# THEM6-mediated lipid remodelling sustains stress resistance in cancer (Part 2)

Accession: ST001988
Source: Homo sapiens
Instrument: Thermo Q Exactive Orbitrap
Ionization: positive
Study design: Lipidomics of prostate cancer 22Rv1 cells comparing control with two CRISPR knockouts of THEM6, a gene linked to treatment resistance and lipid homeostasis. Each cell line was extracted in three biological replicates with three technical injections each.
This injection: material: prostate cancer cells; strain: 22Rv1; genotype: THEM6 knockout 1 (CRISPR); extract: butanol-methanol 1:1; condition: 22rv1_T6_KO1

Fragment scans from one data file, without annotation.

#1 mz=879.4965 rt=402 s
Vs [above 50% of base peak]: 286.991	879.497
M [4-15%]: 109.848	160.081	333.756	378.773	535.557

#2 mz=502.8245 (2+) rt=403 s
Vs [above 50% of base peak]: 284.889	386.838	404.848
S [15-50%]: 88.112	164.930	368.826
M [4-15%]: 147.898	210.026	228.281	266.879	306.870	544.406	544.502	814.489
W [below 4%]: 86.338	166.184	179.880

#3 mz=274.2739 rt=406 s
Vs [above 50% of base peak]: 274.274
W [below 4%]: 91.375	169.092	256.263

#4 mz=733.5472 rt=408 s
Vs [above 50% of base peak]: 184.073
S [15-50%]: 185.077	186.078
M [4-15%]: 549.490

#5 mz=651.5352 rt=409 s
Vs [above 50% of base peak]: 651.533
S [15-50%]: 81.070	95.086	96.859	109.102	319.061	374.352

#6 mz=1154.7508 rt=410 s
Vs [above 50% of base peak]: 579.219	635.278	745.281	747.402
S [15-50%]: 165.055	226.267	259.169	343.795	563.230	568.837	643.018	691.345	814.423	849.457	859.532	951.528	1049.005

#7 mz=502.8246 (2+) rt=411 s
Vs [above 50% of base peak]: 284.889	386.837	404.848
S [15-50%]: 88.112	91.367	164.930	266.878	368.825
M [4-15%]: 262.910	306.869
W [below 4%]: 73.442	124.815	267.272	278.504	344.465	398.769	562.482	636.074

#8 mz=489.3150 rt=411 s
Vs [above 50% of base peak]: 489.315
W [below 4%]: 57.034	99.868	102.054	272.706

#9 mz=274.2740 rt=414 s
Vs [above 50% of base peak]: 274.274
W [below 4%]: 62.932	122.726	214.739	259.066

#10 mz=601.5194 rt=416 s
Vs [above 50% of base peak]: 601.520
S [15-50%]: 81.070	97.101	386.835	404.844
M [4-15%]: 58.995	89.060	99.914	121.144	214.804	595.120

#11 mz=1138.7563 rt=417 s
Vs [above 50% of base peak]: 563.227	675.349	731.418
S [15-50%]: 219.174	619.298	729.290
M [4-15%]: 87.045	775.250	785.350	787.466

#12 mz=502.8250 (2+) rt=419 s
Vs [above 50% of base peak]: 284.889	386.838	404.849
S [15-50%]: 88.112	164.930	266.880	368.827
M [4-15%]: 306.870	382.864
W [below 4%]: 77.621	129.170	147.102	479.119	520.291	738.475	849.482

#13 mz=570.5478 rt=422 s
Vs [above 50% of base peak]: 570.551
S [15-50%]: 272.296
M [4-15%]: 54.007	60.895	69.070	70.993	85.101	95.086	99.855	101.010	133.086	225.221	236.219	262.767	334.323	402.757

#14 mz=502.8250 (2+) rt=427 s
Vs [above 50% of base peak]: 284.889	386.838	404.848
S [15-50%]: 88.112	164.930	266.879	306.872	368.826
M [4-15%]: 91.367
W [below 4%]: 88.662	90.357	124.660	133.255	171.691	291.678	341.089	655.131	783.025

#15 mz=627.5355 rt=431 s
Vs [above 50% of base peak]: 627.531
S [15-50%]: 69.070	135.116	547.721	558.028

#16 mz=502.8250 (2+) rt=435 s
Vs [above 50% of base peak]: 284.889	386.837	404.848
S [15-50%]: 88.112	164.930	266.878	368.828
M [4-15%]: 91.374	306.870	404.798
W [below 4%]: 76.284	88.157	93.464	145.200	186.386	300.691

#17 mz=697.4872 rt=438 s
Vs [above 50% of base peak]: 697.486
M [4-15%]: 138.179	347.058	469.279	547.622
W [below 4%]: 52.958	56.923

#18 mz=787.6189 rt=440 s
Vs [above 50% of base peak]: 570.547
M [4-15%]: 65.089	67.007	88.893	286.803	316.735	351.196	351.848	602.524

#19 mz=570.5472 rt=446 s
Vs [above 50% of base peak]: 570.546
M [4-15%]: 69.070	89.059	95.085	100.031	109.101	133.086	144.128	225.222	272.297	304.310	333.088	495.673

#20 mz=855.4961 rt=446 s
Vs [above 50% of base peak]: 286.990	855.501
S [15-50%]: 578.520
M [4-15%]: 65.895	87.096	176.923	184.073	439.456

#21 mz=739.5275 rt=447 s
Vs [above 50% of base peak]: 739.521
S [15-50%]: 63.028	78.093	155.011	184.074	211.036	598.490	667.465

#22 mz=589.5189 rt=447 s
Vs [above 50% of base peak]: 589.517
S [15-50%]: 81.070	92.008	92.103	109.101	280.952	302.761	313.274	354.888	440.530	455.815	475.073	546.064

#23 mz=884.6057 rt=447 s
Vs [above 50% of base peak]: 884.602
S [15-50%]: 164.821	177.188	199.992	213.916	283.017	818.732

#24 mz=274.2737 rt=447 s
Vs [above 50% of base peak]: 274.274
W [below 4%]: 137.234

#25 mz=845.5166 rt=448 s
Vs [above 50% of base peak]: 542.490	666.484	725.557
S [15-50%]: 86.097
M [4-15%]: 146.982	311.924	513.824	640.107	828.779
W [below 4%]: 65.981	75.085

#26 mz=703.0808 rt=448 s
Vs [above 50% of base peak]: 184.073

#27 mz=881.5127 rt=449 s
Vs [above 50% of base peak]: 286.990	881.512
M [4-15%]: 66.061	73.073	396.096	617.663

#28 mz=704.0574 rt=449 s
Vs [above 50% of base peak]: 184.073
W [below 4%]: 86.096	185.077

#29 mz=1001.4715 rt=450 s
Vs [above 50% of base peak]: 286.991	881.513
M [4-15%]: 166.934	231.954	626.522	866.207

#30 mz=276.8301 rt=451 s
Vs [above 50% of base peak]: 51.076	97.974	141.970	250.194
